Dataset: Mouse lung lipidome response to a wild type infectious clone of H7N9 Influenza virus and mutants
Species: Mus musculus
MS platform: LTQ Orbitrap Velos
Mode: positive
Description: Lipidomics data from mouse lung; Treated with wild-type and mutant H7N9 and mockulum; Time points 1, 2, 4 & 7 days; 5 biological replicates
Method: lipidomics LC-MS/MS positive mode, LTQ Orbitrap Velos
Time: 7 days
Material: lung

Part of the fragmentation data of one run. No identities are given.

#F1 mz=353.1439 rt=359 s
335.194 <1000>, 280.146 <385>, 334.215 <282>, 279.126 <188>, 317.320 <187>, 293.017 <181>, 307.213 <172>, 295.054 <164>, 308.226 <162>, 191.129 <128>, 290.069 <111>, 336.220 <106>, 265.279 <92>, 233.002 <84>, 193.136 <83>, 123.045 <79>, 311.151 <77>, 289.258 <69>, 234.983 <69>, 255.245 <67>, 251.235 <64>, 309.185 <61>, 137.095 <59>, 151.000 <58>, 292.116 <51>, 287.169 <50>, 238.888 <48>, 121.037 <48>, 278.251 <47>, 341.067 <44>, 143.029 <42>, 112.864 <41>, 275.121 <40>, 181.996 <40>, 325.345 <39>, 165.069 <38>

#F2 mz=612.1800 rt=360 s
357.066 <1000>, 355.068 <672>, 285.008 <336>, 221.083 <323>, 356.068 <285>, 149.044 <274>, 287.005 <228>, 299.060 <219>, 281.049 <208>, 301.057 <171>, 402.978 <159>, 286.008 <142>, 223.080 <141>, 239.093 <121>, 420.989 <118>, 222.084 <95>, 283.047 <92>, 401.976 <75>, 282.048 <74>, 300.062 <68>, 417.034 <67>, 346.974 <65>, 240.096 <57>, 418.994 <50>, 456.942 <48>, 167.054 <47>, 100.112 <44>, 416.034 <43>, 311.670 <42>, 552.278 <41>, 113.938 <38>, 506.045 <37>, 590.013 <37>, 344.971 <36>, 337.261 <36>, 442.329 <35>

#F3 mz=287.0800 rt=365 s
177.046 <1000>, 269.123 <566>, 227.049 <234>, 270.242 <223>, 242.208 <118>, 231.102 <93>, 205.196 <87>, 223.114 <73>, 251.158 <63>, 213.185 <62>, 245.033 <59>, 225.229 <48>, 113.124 <40>, 243.088 <37>, 155.175 <37>, 244.287 <35>, 241.092 <34>, 229.113 <34>, 185.114 <29>, 175.079 <28>, 200.091 <28>, 252.228 <27>, 246.184 <27>, 240.012 <26>, 209.229 <24>, 173.077 <24>, 187.002 <21>, 178.041 <19>, 79.072 <19>, 192.955 <19>, 248.976 <18>, 250.234 <17>, 128.965 <17>, 101.107 <17>, 259.325 <17>, 104.042 <16>

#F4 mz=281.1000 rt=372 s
281.099 <1000>, 202.048 <64>, 220.060 <42>, 221.139 <31>, 201.045 <28>, 160.028 <21>, 219.057 <19>

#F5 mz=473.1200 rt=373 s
195.035 <1000>, 279.091 <496>, 116.968 <288>, 468.850 <64>, 103.075 <63>, 215.050 <63>, 239.756 <62>, 404.691 <61>, 192.798 <61>, 203.914 <61>, 177.811 <58>, 408.756 <58>, 307.106 <58>, 124.949 <55>, 100.079 <48>

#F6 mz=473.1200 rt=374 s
194.935 <1000>, 279.072 <906>, 428.365 <590>, 455.195 <548>, 464.780 <373>, 410.282 <249>, 427.327 <193>, 412.508 <168>, 437.235 <149>, 399.249 <147>, 414.398 <128>, 417.337 <112>, 375.206 <110>, 308.924 <105>, 456.467 <89>, 392.232 <89>, 385.084 <75>, 180.963 <72>, 281.086 <72>, 458.435 <67>, 423.320 <67>, 439.367 <67>, 316.210 <60>, 329.003 <60>, 391.058 <60>, 351.202 <59>, 370.287 <56>, 273.019 <54>, 299.259 <54>, 356.206 <53>, 115.051 <53>, 225.220 <53>, 402.151 <52>, 434.971 <52>, 232.991 <52>, 429.122 <51>

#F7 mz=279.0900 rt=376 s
205.008 <1000>, 148.948 <218>, 261.090 <205>, 243.225 <59>, 167.050 <41>, 221.227 <38>, 195.109 <35>, 223.170 <33>, 262.308 <26>, 235.269 <25>, 237.047 <24>, 233.225 <21>, 251.219 <20>, 238.068 <19>, 165.105 <18>, 147.042 <18>, 219.053 <17>, 206.093 <16>, 155.158 <14>, 133.094 <14>, 125.045 <14>, 236.110 <14>, 177.139 <13>, 247.154 <13>, 234.149 <13>, 207.208 <12>, 163.178 <11>, 217.255 <11>, 123.041 <11>, 179.205 <11>, 209.107 <10>, 161.095 <10>, 139.009 <10>

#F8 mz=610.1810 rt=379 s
355.068 <1000>, 285.008 <282>, 221.083 <271>, 299.060 <188>, 425.325 <167>, 281.050 <157>, 149.044 <156>, 239.093 <136>, 400.982 <114>, 415.034 <86>, 418.992 <66>, 266.998 <46>, 344.974 <42>, 167.055 <32>, 225.042 <22>, 268.977 <19>, 489.052 <14>, 159.065 <14>, 373.077 <14>, 147.065 <11>, 184.074 <10>

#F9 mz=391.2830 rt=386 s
279.073 <1000>, 148.933 <953>, 113.078 <384>, 261.008 <260>, 166.921 <241>, 373.210 <134>, 374.167 <50>, 279.909 <21>, 346.247 <19>, 247.139 <17>, 330.806 <16>, 359.161 <16>, 328.126 <14>, 275.068 <14>, 355.287 <14>, 345.378 <13>, 334.209 <13>, 263.168 <12>

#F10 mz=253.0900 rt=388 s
235.200 <1000>, 217.173 <264>, 210.921 <232>, 194.996 <201>, 225.184 <110>, 207.224 <105>, 193.176 <88>, 197.116 <69>, 175.025 <67>, 221.131 <46>, 177.078 <45>, 209.141 <44>, 137.181 <44>, 189.161 <43>, 161.180 <34>, 217.910 <33>, 179.151 <33>, 223.774 <29>, 169.050 <29>, 191.088 <28>, 105.079 <28>, 125.091 <27>, 236.288 <25>, 164.858 <21>, 167.150 <21>, 194.034 <20>, 183.074 <19>, 113.050 <18>, 226.237 <14>, 100.122 <13>, 67.088 <13>, 171.164 <11>, 135.170 <11>, 147.094 <10>

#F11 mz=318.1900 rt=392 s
301.117 <1000>, 113.060 <220>, 300.184 <173>, 273.215 <56>, 255.212 <48>, 257.904 <43>, 274.961 <21>, 283.082 <21>, 302.004 <19>, 276.965 <17>, 276.220 <16>, 185.174 <13>, 123.155 <12>, 194.236 <12>, 120.997 <12>, 262.169 <12>, 239.202 <12>, 212.952 <11>, 201.163 <10>, 109.056 <10>

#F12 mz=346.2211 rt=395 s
301.143 <1000>, 113.002 <968>, 328.246 <115>, 329.219 <93>, 283.206 <85>, 300.240 <39>, 265.190 <35>, 229.175 <27>, 301.960 <25>, 216.076 <18>, 286.938 <17>, 304.221 <17>, 178.956 <16>, 286.041 <16>, 311.285 <16>, 109.064 <15>, 111.060 <15>, 165.113 <14>, 272.191 <14>, 97.092 <13>, 241.213 <13>, 99.119 <12>, 219.166 <11>, 284.968 <11>, 204.138 <10>

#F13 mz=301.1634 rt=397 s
240.231 <1000>, 283.204 <79>, 299.108 <76>, 251.033 <45>, 191.046 <41>, 283.078 <33>, 283.166 <31>, 131.086 <30>, 241.195 <30>, 181.866 <28>, 135.116 <25>, 277.144 <25>, 123.900 <24>, 235.960 <24>, 99.871 <21>

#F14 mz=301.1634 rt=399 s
283.181 <1000>, 240.213 <925>, 265.241 <361>, 284.212 <340>, 256.142 <218>, 255.224 <171>, 241.069 <157>, 256.924 <123>, 260.058 <102>, 269.091 <88>, 273.260 <79>, 271.011 <79>, 206.892 <71>, 251.237 <69>, 230.126 <62>, 203.155 <55>, 213.141 <49>, 141.065 <48>, 135.054 <46>, 137.137 <44>, 188.236 <41>, 189.133 <40>, 245.258 <39>, 227.224 <39>, 173.083 <38>, 200.091 <34>, 272.085 <33>, 259.136 <32>, 258.300 <32>, 266.114 <29>, 260.744 <29>, 215.043 <28>, 229.043 <28>, 199.213 <26>, 167.017 <23>, 179.997 <22>

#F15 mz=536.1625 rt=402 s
299.060 <1000>, 281.050 <722>, 149.044 <531>, 415.034 <454>, 344.974 <213>, 359.027 <138>, 221.083 <120>, 167.055 <117>, 341.016 <101>, 223.062 <98>, 239.093 <59>, 326.963 <55>, 147.065 <36>, 225.041 <33>, 476.871 <31>, 355.069 <24>, 503.106 <22>, 184.072 <20>, 297.082 <17>, 283.027 <16>, 417.854 <13>

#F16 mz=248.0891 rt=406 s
205.039 <1000>, 203.999 <296>, 231.108 <114>, 203.038 <70>, 205.897 <56>, 230.241 <45>, 202.155 <40>, 188.117 <33>, 156.197 <31>, 220.131 <25>, 178.152 <25>, 198.208 <23>, 166.120 <22>, 136.005 <21>, 123.956 <20>, 151.064 <17>, 70.103 <17>, 213.863 <14>, 184.879 <13>, 141.007 <13>, 213.221 <11>

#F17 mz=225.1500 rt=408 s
207.066 <1000>, 179.082 <178>, 183.039 <157>, 189.096 <150>, 197.076 <115>, 123.139 <77>, 208.092 <69>, 165.206 <65>, 137.148 <62>, 127.027 <47>, 141.066 <40>, 148.984 <38>, 151.117 <34>, 169.084 <31>, 95.128 <31>, 161.205 <31>, 109.052 <29>, 97.075 <26>, 125.096 <26>, 175.099 <23>, 133.096 <22>, 208.784 <18>, 155.041 <16>, 166.116 <13>, 101.024 <13>, 193.065 <13>, 191.180 <11>, 156.181 <11>

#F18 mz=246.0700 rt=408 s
203.031 <1000>, 246.074 <294>, 201.016 <180>, 186.053 <140>, 158.021 <105>, 159.042 <20>, 159.005 <17>, 157.026 <15>, 171.017 <14>, 140.995 <14>, 161.021 <13>, 143.010 <12>

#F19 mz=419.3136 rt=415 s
275.073 <1000>, 127.096 <568>, 293.115 <378>, 401.204 <331>, 374.229 <139>, 148.974 <130>, 402.222 <88>, 265.277 <82>, 384.142 <72>, 383.130 <70>, 359.102 <68>, 297.749 <54>, 373.203 <51>, 274.070 <48>, 321.280 <46>, 361.261 <45>, 410.880 <42>, 356.063 <40>, 301.191 <36>, 320.175 <34>, 329.132 <32>, 361.869 <30>, 390.842 <28>, 167.098 <27>, 245.073 <27>, 363.142 <25>, 281.185 <21>, 210.242 <21>, 378.809 <20>, 334.171 <19>, 293.868 <18>, 194.977 <18>, 352.880 <18>, 337.071 <18>, 375.822 <18>, 410.266 <17>

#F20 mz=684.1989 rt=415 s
359.027 <1000>, 355.068 <581>, 341.016 <580>, 429.087 <373>, 221.083 <362>, 149.044 <305>, 225.041 <288>, 285.008 <201>, 299.060 <185>, 239.094 <175>, 281.050 <132>, 400.985 <107>, 167.055 <77>, 418.994 <73>, 474.999 <41>, 223.063 <34>, 551.026 <22>, 671.528 <22>, 181.098 <21>, 591.643 <21>, 436.699 <20>, 295.960 <20>, 123.836 <20>, 117.971 <19>

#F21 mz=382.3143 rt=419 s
103.092 <1000>, 175.025 <767>, 337.219 <751>, 364.309 <615>, 365.375 <532>, 319.275 <112>, 325.315 <95>, 336.264 <92>, 321.888 <79>, 123.015 <71>, 323.677 <60>, 339.059 <58>, 308.314 <54>, 238.117 <54>, 232.147 <54>, 346.240 <52>, 220.276 <49>, 191.197 <49>, 276.971 <39>, 350.168 <32>, 293.367 <30>, 327.061 <30>, 275.300 <28>, 285.050 <28>, 140.022 <27>, 360.854 <27>, 286.054 <27>, 338.167 <26>, 169.012 <25>, 158.110 <24>, 288.960 <23>, 86.924 <22>, 222.195 <22>, 247.059 <22>, 280.317 <21>, 250.101 <21>

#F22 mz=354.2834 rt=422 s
103.053 <1000>, 175.096 <802>, 337.249 <381>, 336.354 <112>, 309.210 <50>, 267.098 <23>, 319.311 <19>, 294.043 <19>, 163.212 <17>, 291.203 <11>

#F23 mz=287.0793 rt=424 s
177.005 <1000>, 269.139 <340>, 270.222 <217>, 227.077 <193>, 245.033 <84>, 242.289 <53>, 223.000 <50>, 243.101 <39>, 224.035 <39>, 225.046 <38>, 231.019 <31>, 229.129 <28>, 245.989 <27>, 123.016 <27>, 230.206 <26>, 241.252 <24>, 188.139 <24>, 171.146 <23>, 205.097 <22>, 167.078 <21>, 198.971 <19>, 259.221 <19>, 255.143 <19>, 201.170 <19>, 192.951 <19>, 239.144 <16>, 97.115 <16>, 177.867 <14>, 99.010 <13>, 139.085 <12>, 195.169 <12>, 174.168 <11>, 209.070 <11>, 207.192 <10>, 270.937 <10>

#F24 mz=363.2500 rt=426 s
247.115 <1000>, 345.223 <530>, 99.101 <370>, 149.027 <198>, 265.189 <130>, 303.101 <81>, 327.338 <50>, 346.164 <49>, 321.223 <48>, 195.210 <44>, 246.004 <42>, 232.092 <40>, 317.357 <32>, 233.241 <31>, 304.982 <29>, 221.282 <29>, 248.161 <29>, 249.020 <28>, 287.127 <22>, 144.026 <21>, 331.121 <21>, 187.110 <19>, 179.170 <16>, 313.681 <16>, 318.216 <14>, 307.219 <14>, 109.997 <14>, 215.231 <13>, 157.068 <13>, 137.056 <12>, 205.137 <12>, 223.259 <12>, 281.030 <11>, 211.251 <11>, 322.077 <11>, 271.266 <10>

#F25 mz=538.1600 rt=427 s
521.184 <1000>, 505.115 <479>, 283.058 <155>, 520.388 <140>, 281.053 <119>, 281.994 <58>, 493.417 <44>, 465.291 <39>, 504.010 <22>, 417.144 <22>, 479.074 <17>, 506.036 <17>, 478.068 <16>, 522.051 <15>, 480.104 <14>, 494.377 <12>, 475.312 <11>, 123.127 <11>, 419.842 <11>

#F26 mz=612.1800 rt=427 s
357.065 <1000>, 355.068 <730>, 221.083 <386>, 356.068 <380>, 285.008 <333>, 149.044 <306>, 287.005 <233>, 239.094 <206>, 299.061 <178>, 301.057 <174>, 402.981 <157>, 281.050 <142>, 223.079 <136>, 417.033 <125>, 222.085 <115>, 286.009 <105>, 420.992 <99>, 241.090 <85>, 283.046 <83>, 167.054 <81>, 556.093 <68>, 300.062 <66>, 151.042 <57>, 268.995 <56>, 266.996 <51>, 400.980 <44>, 423.000 <40>, 240.095 <39>, 100.112 <37>, 357.760 <37>, 435.336 <36>, 437.137 <34>, 238.112 <34>, 285.358 <34>, 592.294 <34>, 249.081 <33>

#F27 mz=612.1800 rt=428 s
357.049 <1000>, 355.074 <513>, 356.031 <426>, 595.251 <130>, 427.375 <124>, 594.358 <118>, 567.396 <80>, 283.039 <67>, 579.250 <66>, 373.131 <60>, 221.087 <57>, 549.385 <57>, 556.150 <56>, 577.316 <52>, 425.517 <46>, 554.877 <44>, 222.013 <40>, 269.099 <38>, 601.147 <36>, 593.559 <35>, 568.492 <33>, 552.163 <32>, 281.047 <28>, 371.099 <26>, 426.386 <24>, 417.010 <23>, 513.449 <23>, 357.917 <21>, 321.266 <20>, 531.534 <19>, 576.221 <18>, 267.092 <17>, 535.710 <16>, 508.721 <15>, 603.873 <14>, 482.429 <14>

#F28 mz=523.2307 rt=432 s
505.238 <1000>, 465.156 <827>, 504.405 <393>, 447.005 <262>, 460.379 <239>, 478.307 <234>, 506.098 <196>, 194.968 <178>, 425.320 <143>, 184.043 <134>, 479.204 <129>, 487.509 <120>, 438.980 <112>, 463.072 <110>, 393.445 <108>, 466.188 <108>, 491.038 <106>, 402.151 <105>, 486.747 <105>, 437.108 <99>, 488.211 <98>, 449.238 <97>, 472.220 <95>, 249.233 <94>, 492.365 <94>, 294.082 <92>, 341.226 <83>, 434.858 <78>, 349.223 <73>, 185.056 <73>, 301.006 <72>, 507.114 <70>, 225.806 <69>, 153.089 <69>, 322.298 <69>, 440.226 <68>

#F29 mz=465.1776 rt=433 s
433.154 <1000>, 387.177 <622>, 409.121 <374>, 448.174 <64>, 447.284 <53>, 331.138 <31>, 259.059 <26>, 377.101 <22>, 446.315 <21>, 434.204 <17>, 388.227 <15>, 420.321 <13>, 255.065 <13>, 369.219 <12>

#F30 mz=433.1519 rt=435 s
377.115 <1000>, 321.006 <440>, 279.075 <255>, 335.136 <242>, 388.219 <172>, 244.969 <107>, 222.996 <101>, 215.195 <95>, 387.193 <90>, 323.015 <85>, 415.323 <61>, 271.278 <44>, 159.051 <25>, 414.270 <24>, 378.099 <22>, 146.986 <21>, 289.226 <20>, 127.114 <20>, 321.897 <19>, 318.912 <18>, 397.174 <18>, 209.023 <17>, 227.017 <16>, 189.144 <15>, 369.346 <13>, 324.140 <13>, 210.979 <13>, 416.361 <13>, 320.352 <13>, 275.166 <12>, 193.159 <12>, 241.119 <11>, 141.179 <11>

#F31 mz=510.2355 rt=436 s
433.152 <1000>, 387.192 <751>, 465.178 <716>, 331.129 <475>, 377.090 <218>, 409.116 <214>, 369.181 <86>, 447.167 <24>, 321.028 <23>, 313.119 <17>, 184.072 <16>, 179.046 <10>

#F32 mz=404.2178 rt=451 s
341.217 <1000>, 386.144 <847>, 359.251 <807>, 387.228 <691>, 323.233 <194>, 325.192 <186>, 295.166 <137>, 369.271 <130>, 313.105 <129>, 372.224 <123>, 169.088 <119>, 113.065 <113>, 330.205 <112>, 283.159 <111>, 299.222 <110>, 344.063 <101>, 241.029 <99>, 348.167 <95>, 388.206 <91>, 307.244 <83>, 239.245 <82>, 346.124 <77>, 193.029 <74>, 305.327 <73>, 195.188 <67>, 223.114 <66>, 209.180 <65>, 264.123 <61>, 360.102 <61>, 328.251 <59>, 245.904 <58>, 316.180 <57>, 328.978 <57>, 264.992 <57>, 179.117 <56>, 341.883 <53>

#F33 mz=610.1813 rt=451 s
355.068 <1000>, 285.008 <281>, 221.083 <247>, 299.060 <173>, 425.324 <145>, 149.044 <145>, 281.050 <124>, 239.094 <122>, 400.982 <102>, 415.034 <82>, 418.994 <65>, 344.974 <49>, 266.997 <36>, 225.041 <27>, 167.055 <22>, 489.056 <21>, 373.076 <18>, 268.976 <11>

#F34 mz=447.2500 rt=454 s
391.105 <1000>, 335.043 <107>, 259.011 <44>, 353.185 <36>, 149.024 <18>, 361.024 <16>, 298.169 <12>, 444.731 <12>, 92.111 <12>, 219.837 <11>, 243.039 <11>, 343.008 <11>, 235.206 <11>, 205.119 <10>, 308.686 <10>

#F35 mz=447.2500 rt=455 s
391.087 <1000>, 289.089 <301>, 431.098 <294>, 141.121 <249>, 307.063 <117>, 429.217 <93>, 430.238 <50>, 99.051 <37>, 288.156 <33>, 391.910 <30>, 384.222 <29>, 353.167 <29>, 148.947 <27>, 387.121 <25>, 342.925 <24>, 273.219 <22>, 341.343 <16>, 308.020 <13>, 311.253 <13>, 345.180 <13>, 349.113 <12>, 83.071 <12>, 401.401 <11>, 431.817 <11>, 370.951 <10>

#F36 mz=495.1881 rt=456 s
439.126 <1000>, 369.181 <949>, 495.188 <727>, 313.118 <545>, 181.025 <328>, 283.108 <202>, 195.041 <134>, 179.046 <111>, 127.015 <103>, 209.056 <71>, 383.063 <70>, 227.045 <63>, 257.055 <35>, 175.014 <26>, 255.170 <23>, 339.169 <23>, 239.046 <21>, 165.030 <16>, 231.075 <14>, 147.116 <13>, 295.110 <12>, 245.091 <10>

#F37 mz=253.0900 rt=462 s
235.151 <1000>, 195.041 <438>, 217.151 <319>, 211.031 <318>, 235.838 <129>, 193.085 <117>, 207.214 <115>, 197.200 <105>, 105.053 <67>, 137.136 <59>, 155.030 <54>, 153.193 <52>, 125.084 <49>, 176.983 <48>, 175.091 <48>, 225.209 <46>, 111.098 <37>, 221.106 <36>, 157.153 <32>, 135.126 <31>, 164.820 <30>, 208.147 <28>, 127.033 <27>, 113.105 <23>, 209.116 <21>, 183.152 <20>, 194.108 <18>, 169.074 <18>, 147.126 <15>, 189.172 <15>, 199.210 <14>, 161.172 <13>, 133.178 <12>, 167.085 <11>, 212.093 <11>

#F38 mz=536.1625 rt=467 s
299.060 <1000>, 281.050 <769>, 149.044 <584>, 415.035 <444>, 344.975 <214>, 359.027 <160>, 167.054 <129>, 221.083 <116>, 341.016 <100>, 223.062 <97>, 326.964 <70>, 239.093 <60>, 184.072 <51>, 225.041 <44>, 147.065 <37>, 476.870 <30>, 355.068 <26>, 503.107 <22>, 297.082 <18>, 417.853 <14>, 283.026 <12>, 104.106 <10>

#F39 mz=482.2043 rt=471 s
465.352 <1000>, 437.340 <778>, 464.383 <537>, 419.249 <291>, 426.288 <135>, 341.305 <108>, 275.017 <108>, 401.307 <90>, 342.242 <80>, 472.804 <80>, 275.889 <70>, 307.226 <66>, 408.378 <65>, 123.038 <65>, 447.344 <64>, 473.419 <63>, 439.288 <63>, 422.188 <59>, 387.729 <59>, 297.154 <57>, 339.990 <56>, 311.148 <52>, 184.037 <49>, 416.408 <49>, 285.191 <48>, 424.379 <46>, 436.100 <43>, 229.084 <43>, 438.160 <40>, 454.421 <39>, 267.098 <36>, 213.166 <36>, 396.263 <34>, 200.111 <34>, 111.063 <34>, 423.348 <33>

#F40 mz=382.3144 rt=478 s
103.035 <1000>, 364.227 <842>, 175.114 <705>, 337.161 <598>, 365.311 <223>, 284.302 <113>, 319.313 <99>, 283.113 <89>, 322.054 <86>, 324.104 <71>, 347.268 <69>, 346.289 <61>, 239.011 <61>, 311.148 <59>, 308.260 <51>, 365.932 <44>, 307.123 <44>, 350.264 <44>, 208.079 <41>, 327.982 <38>, 269.980 <36>, 225.213 <36>, 224.139 <35>, 339.117 <35>, 303.246 <29>, 333.704 <27>, 196.017 <27>, 301.236 <25>, 227.191 <25>, 211.143 <24>, 285.146 <24>, 340.209 <24>, 173.827 <24>, 137.018 <23>, 245.171 <22>, 240.192 <21>
